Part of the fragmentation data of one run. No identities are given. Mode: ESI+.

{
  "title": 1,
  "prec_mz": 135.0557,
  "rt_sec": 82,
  "masses": [97.9866,110.0366,123.0300,135.0519],
  "heights": [25,32,31,100]
}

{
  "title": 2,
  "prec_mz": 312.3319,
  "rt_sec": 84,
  "masses": [85.1017,97.1067,155.1811,169.1980,200.0896,212.1508,235.0460,268.0179,276.8999,288.9239],
  "heights": [100,23,46,24,23,24,25,23,23,23]
}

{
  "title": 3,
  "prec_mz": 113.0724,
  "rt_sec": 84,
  "masses": [81.0154,86.0599,97.8744,113.0706],
  "heights": [29,100,15,27]
}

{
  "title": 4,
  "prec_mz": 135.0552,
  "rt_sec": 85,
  "masses": [125.6666,135.0560],
  "heights": [25,100]
}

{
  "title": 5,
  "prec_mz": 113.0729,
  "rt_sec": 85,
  "masses": [81.0100,86.0603,87.0632,113.0747],
  "heights": [32,100,30,49]
}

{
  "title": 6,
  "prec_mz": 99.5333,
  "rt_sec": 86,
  "masses": [77.1673,78.7281,87.7828,88.0195,92.6977,97.0234,99.5320],
  "heights": [94,98,35,98,57,91,100]
}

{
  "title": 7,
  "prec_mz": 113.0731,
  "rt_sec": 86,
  "masses": [86.0593,87.0613,90.0177,103.0301,113.0705],
  "heights": [100,60,37,37,32]
}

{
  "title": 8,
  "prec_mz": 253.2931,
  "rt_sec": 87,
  "masses": [85.1022,99.1177,155.1759,169.1979,193.9985,213.9250,234.9453,235.2103,237.2140,237.9386],
  "heights": [100,47,38,71,38,39,90,41,38,36]
}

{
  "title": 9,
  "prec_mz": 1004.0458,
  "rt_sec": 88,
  "masses": [433.8679,499.9931,540.0184,594.7605,600.8820,605.1207,610.6070,943.9936,945.0062,945.7996],
  "heights": [22,22,40,24,22,23,22,100,20,23]
}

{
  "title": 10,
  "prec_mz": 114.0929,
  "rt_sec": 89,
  "masses": [86.0566,87.0631,88.0587,114.0925],
  "heights": [61,39,53,100]
}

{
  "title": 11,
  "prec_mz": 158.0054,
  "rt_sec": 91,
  "masses": [106.9926,116.9761,124.9724,128.9495,133.9802,134.9773,135.9485,141.9602,142.9856,146.0338],
  "heights": [51,32,32,21,100,35,23,38,40,22]
}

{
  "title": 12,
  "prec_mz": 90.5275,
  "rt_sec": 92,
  "masses": [76.0464,79.0170,84.9590,88.0230,88.0644],
  "heights": [27,93,4,100,28]
}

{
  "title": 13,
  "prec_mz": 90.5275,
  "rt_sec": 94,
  "masses": [76.5136,79.0180,79.4160,79.7442,86.0235,88.0233,88.5269],
  "heights": [28,100,6,13,37,97,24]
}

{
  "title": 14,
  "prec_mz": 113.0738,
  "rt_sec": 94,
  "masses": [86.0589,86.1084,97.0636,113.0716],
  "heights": [100,14,46,38]
}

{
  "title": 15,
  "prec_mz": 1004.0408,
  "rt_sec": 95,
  "masses": [115.0360,296.9252,575.7253,675.9891,836.9111,942.8856,943.9863,944.9743,944.9921,945.0142],
  "heights": [21,22,17,17,21,21,100,22,38,43]
}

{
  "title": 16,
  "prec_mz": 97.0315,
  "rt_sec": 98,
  "masses": [96.9990,97.0295],
  "heights": [84,100]
}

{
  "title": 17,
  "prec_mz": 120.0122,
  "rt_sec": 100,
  "masses": [78.9851,88.0234,96.0202,96.9891,97.0296,106.0331,114.9998],
  "heights": [68,77,70,68,100,35,67]
}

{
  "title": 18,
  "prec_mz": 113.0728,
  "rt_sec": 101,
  "masses": [81.0172,86.0586,86.0742,87.0627,91.0224,92.0288,101.0235,113.0700],
  "heights": [35,90,36,46,36,36,36,100]
}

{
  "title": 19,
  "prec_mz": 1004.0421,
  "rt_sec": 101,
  "masses": [83.0216,86.9130,214.1220,802.2538,850.5085,855.3056,943.9979,945.0075,945.6050,992.9581],
  "heights": [23,23,25,22,23,31,100,23,24,23]
}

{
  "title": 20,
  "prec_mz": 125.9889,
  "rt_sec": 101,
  "masses": [84.9577,85.9590,100.0803,115.0296,125.9856],
  "heights": [100,35,56,27,65]
}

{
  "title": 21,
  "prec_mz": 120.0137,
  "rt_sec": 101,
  "masses": [96.9911,97.0264,102.0193,106.0341,120.0106],
  "heights": [26,73,34,62,100]
}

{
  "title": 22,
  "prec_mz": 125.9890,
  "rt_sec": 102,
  "masses": [81.0691,84.9575,95.0076,101.0295,102.9676,102.9877,106.9956,115.0294],
  "heights": [23,100,29,27,20,35,10,32]
}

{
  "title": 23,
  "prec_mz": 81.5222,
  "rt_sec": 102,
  "masses": [78.9983,79.0177,79.1327,80.0143],
  "heights": [87,96,100,87]
}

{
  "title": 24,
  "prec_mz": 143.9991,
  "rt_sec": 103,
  "masses": [78.0696,84.9592,102.9716,116.9271,117.9809,122.0206,125.0965,125.9875,137.9928,143.9955],
  "heights": [59,67,46,44,54,100,61,71,40,93]
}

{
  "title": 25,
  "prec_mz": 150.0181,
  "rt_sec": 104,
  "masses": [110.0074,118.0085,121.0309,131.0350,131.9769,132.0045,133.8246,134.9473,146.0232,150.0176],
  "heights": [79,47,34,28,30,100,21,35,27,77]
}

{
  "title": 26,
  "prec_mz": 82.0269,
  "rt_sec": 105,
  "masses": [79.0163,82.0280],
  "heights": [100,21]
}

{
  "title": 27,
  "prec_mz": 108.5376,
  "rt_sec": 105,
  "masses": [79.0159,88.0214,97.0328,106.0310],
  "heights": [100,98,96,87]
}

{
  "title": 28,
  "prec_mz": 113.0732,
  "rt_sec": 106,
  "masses": [86.0602,90.9484,111.0191,113.0706],
  "heights": [78,28,28,100]
}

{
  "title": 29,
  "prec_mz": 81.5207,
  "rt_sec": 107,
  "masses": [79.0185,79.5198],
  "heights": [100,48]
}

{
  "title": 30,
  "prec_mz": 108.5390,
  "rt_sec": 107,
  "masses": [95.0211,97.0292,98.0081,106.0350],
  "heights": [80,95,61,100]
}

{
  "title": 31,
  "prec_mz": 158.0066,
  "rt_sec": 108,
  "masses": [90.9901,96.9930,106.9918,115.9656,125.0008,128.9513,131.9699,133.9790,134.9851,152.9988],
  "heights": [44,55,100,44,55,48,40,56,67,42]
}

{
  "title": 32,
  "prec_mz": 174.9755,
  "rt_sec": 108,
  "masses": [106.9873,131.9974,140.0397,150.9982,156.9610,157.9979,159.0018],
  "heights": [78,67,13,78,100,59,70]
}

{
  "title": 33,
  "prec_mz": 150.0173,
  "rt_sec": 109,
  "masses": [88.0251,110.0052,118.0003,127.0098,127.9889,128.0249,132.0016,132.1436],
  "heights": [33,36,49,42,50,11,100,9]
}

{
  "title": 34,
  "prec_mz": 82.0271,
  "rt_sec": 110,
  "masses": [79.0181,80.1139],
  "heights": [100,34]
}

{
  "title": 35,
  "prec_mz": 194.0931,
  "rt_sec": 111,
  "masses": [97.9884,108.9565,135.0519,135.0766,136.0710,139.0459,171.0238,172.1283,182.1289,188.9766],
  "heights": [21,16,100,24,22,25,17,23,17,17]
}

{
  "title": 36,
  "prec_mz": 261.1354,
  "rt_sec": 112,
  "masses": [158.0255,162.0087,198.9575,236.9399,244.9436,245.0619,254.9630],
  "heights": [64,93,40,60,100,80,100]
}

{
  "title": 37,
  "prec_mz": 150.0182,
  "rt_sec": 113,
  "masses": [118.0025,118.0220,127.0122,130.0127,131.9243,131.9995,150.0199],
  "heights": [37,14,100,34,21,98,33]
}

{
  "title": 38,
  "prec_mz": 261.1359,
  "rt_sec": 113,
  "masses": [113.0694,143.9896,160.9915,162.0024,182.9109,189.0177,203.0341,236.9491,245.9218,258.9699],
  "heights": [76,75,100,78,75,12,67,92,12,80]
}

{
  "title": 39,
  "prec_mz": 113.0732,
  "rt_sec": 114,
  "masses": [86.0590,101.5278,113.0701],
  "heights": [100,45,99]
}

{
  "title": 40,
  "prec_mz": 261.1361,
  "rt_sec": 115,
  "masses": [95.0860,144.0005,162.0072,171.2084,198.9516,203.0347,215.0275,221.0529,230.0269,257.9849],
  "heights": [83,91,87,60,94,87,100,98,72,77]
}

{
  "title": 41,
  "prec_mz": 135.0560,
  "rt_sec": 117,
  "masses": [91.0736],
  "heights": [100]
}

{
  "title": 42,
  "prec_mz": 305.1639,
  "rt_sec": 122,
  "masses": [85.0982,107.0717,137.0599,156.9871,195.0914,227.8876,243.0083,263.9021,277.0849,286.9933],
  "heights": [67,85,78,100,67,73,69,75,60,76]
}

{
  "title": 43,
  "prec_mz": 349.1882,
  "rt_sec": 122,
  "masses": [153.0578,185.0200,185.0741,199.1566,289.1535,308.0195,328.8002,333.0472,347.2103,349.1844],
  "heights": [31,34,41,30,25,23,26,29,29,100]
}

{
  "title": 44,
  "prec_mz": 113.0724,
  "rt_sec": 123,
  "masses": [86.0624,87.0298,90.9484,113.0723],
  "heights": [100,8,25,41]
}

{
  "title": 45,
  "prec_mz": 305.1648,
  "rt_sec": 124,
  "masses": [129.0598,137.0739,185.7782,223.1663,252.9790,264.9014,271.9845,281.9156,283.0420,303.2152],
  "heights": [100,61,64,86,64,47,60,87,67,49]
}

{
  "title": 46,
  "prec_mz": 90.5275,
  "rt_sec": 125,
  "masses": [79.0197,82.0262,88.0230],
  "heights": [33,9,100]
}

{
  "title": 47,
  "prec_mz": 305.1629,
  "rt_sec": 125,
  "masses": [97.0596,127.0704,158.8790,219.0532,231.0840,236.0041,262.9405,282.0326,282.1662,303.1564],
  "heights": [60,82,15,90,77,90,73,100,45,43]
}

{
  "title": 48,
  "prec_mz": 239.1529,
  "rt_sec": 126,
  "masses": [113.0546,115.9635,123.1159,170.9719,181.0912,194.1538,197.0434,200.0359,212.0695,229.1021],
  "heights": [65,59,100,61,70,69,75,81,75,81]
}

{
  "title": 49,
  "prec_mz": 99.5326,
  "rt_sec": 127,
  "masses": [77.9377,79.0173,87.0037,88.0219,90.0195,90.0818,90.0950,97.0276],
  "heights": [38,38,41,100,36,16,18,59]
}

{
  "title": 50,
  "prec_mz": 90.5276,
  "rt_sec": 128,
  "masses": [79.0151,79.9253,88.0225],
  "heights": [23,4,100]
}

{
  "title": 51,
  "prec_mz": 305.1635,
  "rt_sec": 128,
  "masses": [191.0681,194.9552,209.1603,227.1047,227.8845,236.8815,245.8904,262.8531,263.9020,294.1524],
  "heights": [86,60,91,65,100,61,84,68,82,91]
}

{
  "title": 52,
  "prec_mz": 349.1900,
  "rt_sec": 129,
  "masses": [95.0793,134.0800,137.0576,211.0802,232.0250,245.0244,273.9821,309.0011,310.2958,349.1852],
  "heights": [10,10,9,12,10,13,10,11,12,100]
}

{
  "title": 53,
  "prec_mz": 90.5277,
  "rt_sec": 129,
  "masses": [79.0164,86.0548,88.0227,88.0419],
  "heights": [97,7,100,13]
}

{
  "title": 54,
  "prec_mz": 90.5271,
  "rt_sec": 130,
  "masses": [79.0207,87.9580,88.0229,88.0550,89.0224],
  "heights": [68,35,100,10,51]
}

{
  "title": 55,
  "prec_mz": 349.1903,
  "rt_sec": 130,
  "masses": [95.0813,153.0530,185.0760,186.0805,187.0979,240.0447,283.1659,302.8414,307.2768,349.1860],
  "heights": [16,14,37,14,16,13,13,15,15,100]
}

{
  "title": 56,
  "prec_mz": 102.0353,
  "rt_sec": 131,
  "masses": [79.0181,84.9607,88.0227,88.1259,92.0822,97.0303,100.0286],
  "heights": [91,16,100,19,13,48,18]
}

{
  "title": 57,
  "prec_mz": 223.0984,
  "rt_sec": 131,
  "masses": [112.0315,134.9450,151.1450,152.9620,157.9655,169.0171,177.1266,189.1463,215.1037,223.0970],
  "heights": [48,40,47,42,37,37,38,37,39,100]
}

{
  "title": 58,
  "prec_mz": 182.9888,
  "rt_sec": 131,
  "masses": [97.0675,97.9679,113.9614,115.9550,123.0851,127.0391,141.9637,142.9849,153.0579,159.9650],
  "heights": [44,35,34,33,36,41,100,40,35,57]
}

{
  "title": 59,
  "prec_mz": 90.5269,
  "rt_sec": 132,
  "masses": [78.9894,79.0142,79.2229,88.0228],
  "heights": [39,88,11,100]
}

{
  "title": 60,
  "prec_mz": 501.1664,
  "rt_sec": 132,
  "masses": [137.0676,159.9586,192.0536,298.2321,331.2206,354.9643,368.8743,435.0453,438.4947,455.2333],
  "heights": [91,68,75,68,61,65,65,72,61,100]
}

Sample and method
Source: Homo sapiens
MS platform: maXis
Extract: ethanol-water (1:1)
Material: swab of mobile phone surface
Method: C18 reverse phase, ESI positive, maXis
Project: Trace detection of skin molecules on objects Volunteers 12-39 MS/MS Data
